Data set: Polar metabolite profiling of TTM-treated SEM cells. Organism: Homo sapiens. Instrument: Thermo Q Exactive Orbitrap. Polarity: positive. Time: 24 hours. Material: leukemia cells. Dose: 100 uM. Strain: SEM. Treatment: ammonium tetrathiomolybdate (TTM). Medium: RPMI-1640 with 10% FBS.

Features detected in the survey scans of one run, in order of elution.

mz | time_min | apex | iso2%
294.055 | 5.83 | 8.9e4 | -
278.105 | 5.85 | 5.3e5 | -
200.104 | 5.85 | 4.6e5 | -
237.197 | 5.85 | 4.4e5 | -
281.114 | 5.85 | 4.1e5 | -
198.044 | 5.85 | 3.7e5 | -
231.109 | 5.85 | 3.6e5 | -
166.108 | 5.85 | 2.5e5 | -
452.930 | 5.85 | 2.5e5 | -
292.115 | 5.85 | 2.2e5 | -
339.118 | 5.85 | 1.7e5 | -
118.066 | 5.85 | 1.4e5 | -
190.050 | 5.85 | 1.3e5 | -
285.081 | 5.85 | 1.2e5 | -
512.418 | 5.85 | 1.1e5 | -
191.126 | 5.87 | 1.8e5 | -
183.113 | 5.87 | 1.5e5 | -
140.045 | 5.87 | 1.2e5 | -
224.040 | 5.87 | 1.1e5 | -
452.396 | 5.87 | 1.0e5 | -
203.091 | 5.89 | 2.6e5 | -
468.906 | 5.89 | 1.5e5 | -
146.062 | 5.89 | 1.4e5 | -
180.066 | 5.89 | 1.1e5 | -
331.154 | 5.89 | 9.5e4 | -
165.103 | 5.89 | 9.3e4 | -
109.064 | 5.91 | 5.7e5 | -
457.305 | 5.91 | 3.4e5 | -
134.118 | 5.91 | 2.4e5 | -
218.114 | 5.91 | 1.6e5 | -
131.118 | 5.91 | 1.5e5 | -
160.097 | 5.91 | 1.5e5 | -
184.080 | 5.91 | 1.2e5 | -
134.069 | 5.91 | 1.2e5 | -
186.089 | 5.91 | 1.1e5 | -
104.053 | 5.91 | 1.0e5 | -
358.369 | 5.91 | 9.9e4 | -
357.130 | 5.91 | 8.9e4 | -
158.068 | 5.93 | 3.9e5 | -
133.032 | 5.93 | 3.5e5 | -
189.075 | 5.93 | 2.1e5 | -
643.084 | 5.93 | 1.7e5 | -
526.433 | 5.93 | 1.5e5 | -
268.104 | 5.93 | 1.3e5 | -
496.423 | 5.93 | 1.2e5 | -
203.096 | 5.95 | 4.6e5 | -
155.069 | 5.95 | 4.4e5 | -
467.912 | 5.95 | 1.7e5 | -
260.094 | 5.95 | 1.6e5 | -
361.142 | 5.95 | 1.3e5 | -
384.297 | 5.95 | 1.2e5 | -
155.046 | 5.95 | 1.1e5 | -
272.186 | 5.95 | 8.6e4 | -
180.033 | 5.97 | 2.6e5 | -
246.114 | 5.97 | 2.1e5 | -
84.064 | 5.97 | 1.6e5 | -
912.012 | 5.97 | 1.4e5 | -
203.112 | 5.99 | 3.9e5 | -
120.061 | 5.99 | 3.7e5 | -
242.103 | 5.99 | 2.3e5 | -
182.191 | 5.99 | 1.4e5 | -
123.092 | 5.99 | 1.0e5 | -
218.066 | 5.99 | 1.0e5 | -
204.101 | 6.01 | 5.0e5 | -
277.137 | 6.01 | 2.5e5 | -
182.093 | 6.01 | 1.7e5 | -
220.130 | 6.01 | 1.4e5 | -
228.103 | 6.01 | 1.1e5 | -
229.099 | 6.03 | 5.9e5 | -
172.072 | 6.03 | 3.1e5 | -
307.077 | 6.03 | 2.5e5 | -
281.081 | 6.03 | 2.3e5 | -
137.108 | 6.03 | 1.3e5 | -
293.197 | 6.03 | 1.1e5 | -
278.248 | 6.03 | 1.1e5 | -
420.320 | 6.03 | 9.8e4 | -
408.115 | 6.03 | 9.6e4 | -
247.110 | 6.05 | 9.0e5 | -
576.006 | 6.05 | 6.2e5 | -
120.070 | 6.05 | 3.9e5 | -
237.087 | 6.05 | 2.6e5 | -
263.070 | 6.05 | 2.4e5 | -
468.391 | 6.05 | 1.3e5 | -
368.426 | 6.05 | 1.0e5 | -
284.198 | 6.05 | 9.6e4 | -
102.059 | 6.06 | 5.2e5 | -
203.113 | 6.06 | 4.8e5 | -
120.072 | 6.06 | 1.6e5 | -
123.100 | 6.06 | 9.9e4 | -
286.140 | 6.08 | 4.6e5 | -
121.063 | 6.08 | 2.4e5 | -
218.176 | 6.08 | 2.2e5 | -
199.181 | 6.08 | 1.8e5 | -
274.275 | 6.08 | 1.2e5 | -
252.087 | 6.08 | 1.1e5 | -
283.093 | 6.08 | 1.1e5 | -
517.043 | 6.10 | 3.0e5 | -
435.940 | 6.10 | 1.9e5 | -
220.119 | 6.10 | 1.4e5 | -
211.089 | 6.10 | 1.4e5 | -
348.146 | 6.10 | 1.1e5 | -
300.202 | 6.10 | 1.0e5 | -
338.109 | 6.10 | 9.8e4 | -
659.044 | 6.10 | 9.4e4 | -
349.142 | 6.12 | 4.3e5 | -
103.052 | 6.12 | 2.9e5 | -
379.995 | 6.12 | 1.1e5 | -
100.076 | 6.12 | 9.7e4 | -
172.097 | 6.12 | 8.5e4 | -
101.071 | 6.14 | 2.2e5 | -
122.070 | 6.16 | 3.8e5 | -
104.059 | 6.16 | 3.4e5 | -
236.113 | 6.16 | 3.2e5 | -
184.109 | 6.16 | 3.2e5 | -
679.980 | 6.16 | 2.1e5 | -
185.165 | 6.16 | 1.9e5 | -
498.029 | 6.16 | 1.8e5 | -
159.069 | 6.16 | 1.7e5 | -
353.118 | 6.16 | 1.7e5 | -
417.006 | 6.16 | 1.6e5 | -
378.970 | 6.16 | 1.5e5 | -
141.059 | 6.16 | 1.3e5 | -
144.079 | 6.16 | 1.2e5 | -
294.055 | 6.16 | 1.1e5 | -
149.060 | 6.16 | 9.2e4 | -
90.547 | 6.16 | 8.6e4 | -
115.087 | 6.16 | 8.1e4 | -
102.059 | 6.18 | 5.2e5 | -
240.099 | 6.18 | 1.5e5 | -
536.167 | 6.18 | 1.1e5 | -
216.098 | 6.20 | 2.3e5 | -
557.996 | 6.20 | 9.9e4 | -
293.197 | 6.20 | 9.8e4 | -
277.201 | 6.20 | 9.4e4 | -
240.051 | 6.20 | 8.6e4 | -
159.082 | 6.22 | 2.6e5 | -
602.003 | 6.22 | 2.1e5 | -
126.075 | 6.22 | 1.4e5 | -
146.062 | 6.22 | 1.4e5 | -
120.062 | 6.24 | 3.0e5 | -
142.064 | 6.24 | 3.0e5 | -
577.008 | 6.24 | 2.1e5 | -
830.908 | 6.24 | 1.7e5 | -
218.086 | 6.24 | 1.5e5 | -
518.036 | 6.24 | 1.2e5 | -
475.954 | 6.24 | 1.2e5 | -
143.088 | 6.24 | 1.1e5 | -
164.082 | 6.26 | 1.7e5 | -
112.051 | 6.26 | 1.5e5 | -
120.072 | 6.26 | 1.5e5 | -
180.066 | 6.26 | 1.2e5 | -
452.396 | 6.26 | 1.2e5 | -
653.984 | 6.26 | 1.0e5 | -
160.074 | 6.28 | 3.2e5 | -
218.139 | 6.28 | 1.3e5 | -
166.072 | 6.28 | 1.3e5 | -
102.059 | 6.31 | 3.4e5 | -
536.168 | 6.31 | 8.7e4 | -
434.937 | 6.33 | 9.1e5 | -
141.071 | 6.33 | 1.6e5 | -
242.078 | 6.33 | 1.1e5 | -
379.995 | 6.33 | 8.3e4 | -
462.363 | 6.35 | 3.0e5 | -
546.008 | 6.35 | 1.6e5 | -
496.940 | 6.35 | 1.5e5 | -
235.081 | 6.35 | 1.4e5 | -
326.255 | 6.35 | 1.0e5 | -
154.134 | 6.35 | 9.6e4 | -
244.093 | 6.37 | 5.0e5 | -
129.105 | 6.37 | 3.8e5 | -
289.056 | 6.37 | 3.3e5 | -
440.944 | 6.37 | 2.2e5 | -
168.158 | 6.37 | 1.8e5 | -
631.054 | 6.37 | 1.4e5 | -
456.037 | 6.37 | 1.2e5 | -
204.135 | 6.37 | 1.2e5 | -
836.917 | 6.39 | 8.8e5 | 24
852.892 | 6.39 | 3.1e5 | 39
311.038 | 6.39 | 1.3e5 | -
314.066 | 6.39 | 1.3e5 | -
297.193 | 6.39 | 1.3e5 | -
601.337 | 6.39 | 9.4e4 | -
165.051 | 6.41 | 8.9e4 | -
630.051 | 6.43 | 5.9e5 | -
455.034 | 6.43 | 4.8e5 | -
250.052 | 6.43 | 3.0e5 | -
277.112 | 6.43 | 2.3e5 | -
142.159 | 6.43 | 1.9e5 | -
181.029 | 6.43 | 1.6e5 | -
213.124 | 6.43 | 1.2e5 | -
90.067 | 6.43 | 1.0e5 | -
128.144 | 6.43 | 1.0e5 | -
365.998 | 6.45 | 1.4e5 | -
109.102 | 6.45 | 1.0e5 | -
247.129 | 6.47 | 5.6e5 | -
449.339 | 6.47 | 1.2e5 | -
331.154 | 6.47 | 1.1e5 | -
178.123 | 6.49 | 3.1e5 | -
337.054 | 6.49 | 1.7e5 | -
351.140 | 6.49 | 1.6e5 | -
352.125 | 6.49 | 1.5e5 | -
211.108 | 6.49 | 1.4e5 | -
436.144 | 6.51 | 9.2e5 | -
116.046 | 6.51 | 2.5e5 | -
284.197 | 6.51 | 9.2e4 | -
263.158 | 6.53 | 4.1e5 | -
210.101 | 6.53 | 2.1e5 | -
338.193 | 6.53 | 2.0e5 | -
445.385 | 6.53 | 1.2e5 | -
332.146 | 6.53 | 1.2e5 | -
389.186 | 6.53 | 1.0e5 | -
102.066 | 6.53 | 9.8e4 | -
271.093 | 6.55 | 6.9e5 | -
243.061 | 6.55 | 2.7e5 | -
273.072 | 6.55 | 1.6e5 | -
164.092 | 6.55 | 1.5e5 | -
286.104 | 6.56 | 5.6e5 | -
172.025 | 6.56 | 5.0e5 | -
214.083 | 6.56 | 3.5e5 | -
653.106 | 6.56 | 3.2e5 | -
275.077 | 6.56 | 2.8e5 | -
268.093 | 6.56 | 2.5e5 | -
380.120 | 6.56 | 2.0e5 | -
273.131 | 6.56 | 2.0e5 | -
337.104 | 6.56 | 1.2e5 | -
203.140 | 6.58 | 5.5e5 | -
355.115 | 6.58 | 4.3e5 | -
138.019 | 6.58 | 1.3e5 | -
406.136 | 6.58 | 1.2e5 | -
312.072 | 6.58 | 1.1e5 | -
228.087 | 6.60 | 8.2e5 | -
258.098 | 6.60 | 7.6e5 | -
367.006 | 6.60 | 6.1e5 | -
130.050 | 6.60 | 5.6e5 | -
305.135 | 6.60 | 4.5e5 | -
211.072 | 6.60 | 3.9e5 | -
298.093 | 6.60 | 3.7e5 | -
205.091 | 6.60 | 3.7e5 | -
257.077 | 6.60 | 3.5e5 | -
113.035 | 6.60 | 2.3e5 | -
228.107 | 6.60 | 2.1e5 | -
282.098 | 6.60 | 1.9e5 | -
212.067 | 6.60 | 1.9e5 | -
270.061 | 6.60 | 1.8e5 | -
363.141 | 6.60 | 1.8e5 | -
168.012 | 6.60 | 1.8e5 | -
348.093 | 6.60 | 1.5e5 | -
416.120 | 6.60 | 1.4e5 | -
310.093 | 6.60 | 1.4e5 | -
288.072 | 6.60 | 1.4e5 | -
182.082 | 6.60 | 1.4e5 | -
408.115 | 6.60 | 1.3e5 | -
394.354 | 6.60 | 1.3e5 | -
360.130 | 6.60 | 1.3e5 | -
130.087 | 6.60 | 1.2e5 | -
143.046 | 6.62 | 9.0e5 | -
136.040 | 6.62 | 8.5e5 | -
311.088 | 6.62 | 6.3e5 | -
385.125 | 6.62 | 4.0e5 | -
267.098 | 6.62 | 4.0e5 | -
223.072 | 6.62 | 2.8e5 | -
148.097 | 6.62 | 2.5e5 | -
299.088 | 6.62 | 2.1e5 | -
295.093 | 6.62 | 2.0e5 | -
319.067 | 6.62 | 1.8e5 | -
386.109 | 6.62 | 1.7e5 | -
329.099 | 6.62 | 1.5e5 | -
331.066 | 6.62 | 1.4e5 | -
422.131 | 6.62 | 1.4e5 | -
316.151 | 6.62 | 1.4e5 | -
285.072 | 6.62 | 1.3e5 | -
240.051 | 6.62 | 1.3e5 | -
266.088 | 6.62 | 1.2e5 | -
212.056 | 6.64 | 3.6e5 | -
316.114 | 6.64 | 3.0e5 | -
128.071 | 6.64 | 3.0e5 | -
108.045 | 6.64 | 2.9e5 | -
205.119 | 6.64 | 2.6e5 | -
354.083 | 6.64 | 2.5e5 | -
325.104 | 6.64 | 2.1e5 | -
265.082 | 6.64 | 2.0e5 | -
282.060 | 6.64 | 1.8e5 | -
265.094 | 6.64 | 1.7e5 | -
182.045 | 6.64 | 1.5e5 | -
223.108 | 6.64 | 1.4e5 | -
312.120 | 6.64 | 1.2e5 | -
142.098 | 6.66 | 7.3e5 | -
158.045 | 6.66 | 6.3e5 | -
305.087 | 6.66 | 5.8e5 | -
166.062 | 6.66 | 4.9e5 | -
146.082 | 6.66 | 4.5e5 | -
109.040 | 6.66 | 4.5e5 | -
424.146 | 6.66 | 3.5e5 | -
312.093 | 6.66 | 2.9e5 | -
357.130 | 6.66 | 2.2e5 | -
326.088 | 6.66 | 1.9e5 | -
404.120 | 6.66 | 1.7e5 | -
314.135 | 6.66 | 1.6e5 | -
190.108 | 6.68 | 8.1e5 | -
168.066 | 6.68 | 7.5e5 | -
140.127 | 6.68 | 5.8e5 | -
240.087 | 6.68 | 3.6e5 | -
200.092 | 6.68 | 3.6e5 | -
441.272 | 6.68 | 3.0e5 | -
156.150 | 6.68 | 2.8e5 | -
297.109 | 6.68 | 2.6e5 | -
266.078 | 6.68 | 2.6e5 | -
228.099 | 6.68 | 2.3e5 | -
258.109 | 6.68 | 2.3e5 | -
350.146 | 6.68 | 1.9e5 | -
260.124 | 6.68 | 1.8e5 | -
241.094 | 6.68 | 1.8e5 | -
321.130 | 6.68 | 1.7e5 | -
300.072 | 6.68 | 1.5e5 | -
261.145 | 6.68 | 1.5e5 | -
339.120 | 6.68 | 1.4e5 | -
211.012 | 6.68 | 1.4e5 | -
375.141 | 6.68 | 1.4e5 | -
252.087 | 6.68 | 1.3e5 | -
247.167 | 6.68 | 1.3e5 | -
285.109 | 6.70 | 9.0e5 | -
127.051 | 6.70 | 9.0e5 | -
241.082 | 6.70 | 7.0e5 | -
251.186 | 6.70 | 5.7e5 | -
354.104 | 6.70 | 2.2e5 | -
134.082 | 6.70 | 2.1e5 | -
118.050 | 6.70 | 1.7e5 | -
359.060 | 6.70 | 1.5e5 | -
258.061 | 6.70 | 1.4e5 | -
238.093 | 6.70 | 1.4e5 | -
384.093 | 6.70 | 1.4e5 | -
317.087 | 6.70 | 1.3e5 | -
270.109 | 6.70 | 1.3e5 | -
195.038 | 6.72 | 8.5e5 | -
90.092 | 6.72 | 6.8e5 | -
248.113 | 6.72 | 5.8e5 | -
444.381 | 6.72 | 4.8e5 | -
129.103 | 6.72 | 2.4e5 | -
277.104 | 6.72 | 1.8e5 | -
197.056 | 6.72 | 1.8e5 | -
157.068 | 6.72 | 1.7e5 | -
372.093 | 6.72 | 1.5e5 | -
244.101 | 6.72 | 1.5e5 | -
346.125 | 6.72 | 1.4e5 | -
284.197 | 6.72 | 1.3e5 | -
266.067 | 6.72 | 1.2e5 | -
210.197 | 6.74 | 5.5e5 | -
178.160 | 6.74 | 3.8e5 | -
190.083 | 6.74 | 2.1e5 | -
241.130 | 6.74 | 1.3e5 | -
110.060 | 6.74 | 1.2e5 | -
120.070 | 6.74 | 1.2e5 | -
330.130 | 6.74 | 1.1e5 | -
340.103 | 6.74 | 1.1e5 | -
196.061 | 6.76 | 6.2e5 | -
195.077 | 6.76 | 5.2e5 | -
174.096 | 6.76 | 3.0e5 | -
179.043 | 6.76 | 2.8e5 | -
237.170 | 6.76 | 2.3e5 | -
117.114 | 6.76 | 2.3e5 | -
296.132 | 6.76 | 2.2e5 | -
133.069 | 6.76 | 2.1e5 | -
290.135 | 6.76 | 2.1e5 | -
560.000 | 6.76 | 1.8e5 | -
198.150 | 6.76 | 1.7e5 | -
244.191 | 6.76 | 1.6e5 | -
373.076 | 6.76 | 1.4e5 | -
406.135 | 6.76 | 1.3e5 | -
179.082 | 6.76 | 1.3e5 | -
322.125 | 6.78 | 4.8e5 | -
296.077 | 6.78 | 2.5e5 | -
194.049 | 6.78 | 2.3e5 | -
276.119 | 6.78 | 2.1e5 | -
262.112 | 6.78 | 2.1e5 | -
272.125 | 6.78 | 1.6e5 | -
159.066 | 6.78 | 1.6e5 | -
269.100 | 6.78 | 1.4e5 | -
388.125 | 6.78 | 1.4e5 | -
182.049 | 6.78 | 1.3e5 | -
255.050 | 6.78 | 1.3e5 | -
291.112 | 6.78 | 1.2e5 | -
282.098 | 6.78 | 1.0e5 | -
119.090 | 6.80 | 3.7e5 | -
313.144 | 6.80 | 1.6e5 | -
345.082 | 6.80 | 1.4e5 | -
360.093 | 6.80 | 1.4e5 | -
192.051 | 6.82 | 2.0e5 | -
207.125 | 6.82 | 1.5e5 | -
382.136 | 6.82 | 1.5e5 | -
354.130 | 6.82 | 1.2e5 | -
215.114 | 6.83 | 3.5e5 | -
396.087 | 6.83 | 2.6e5 | -
158.058 | 6.83 | 1.7e5 | -
306.100 | 6.83 | 1.6e5 | -
216.051 | 6.83 | 1.6e5 | -
175.072 | 6.83 | 1.5e5 | -
381.151 | 6.83 | 1.1e5 | -
114.055 | 6.85 | 6.9e5 | -
349.142 | 6.85 | 2.0e5 | -
172.109 | 6.85 | 1.7e5 | -
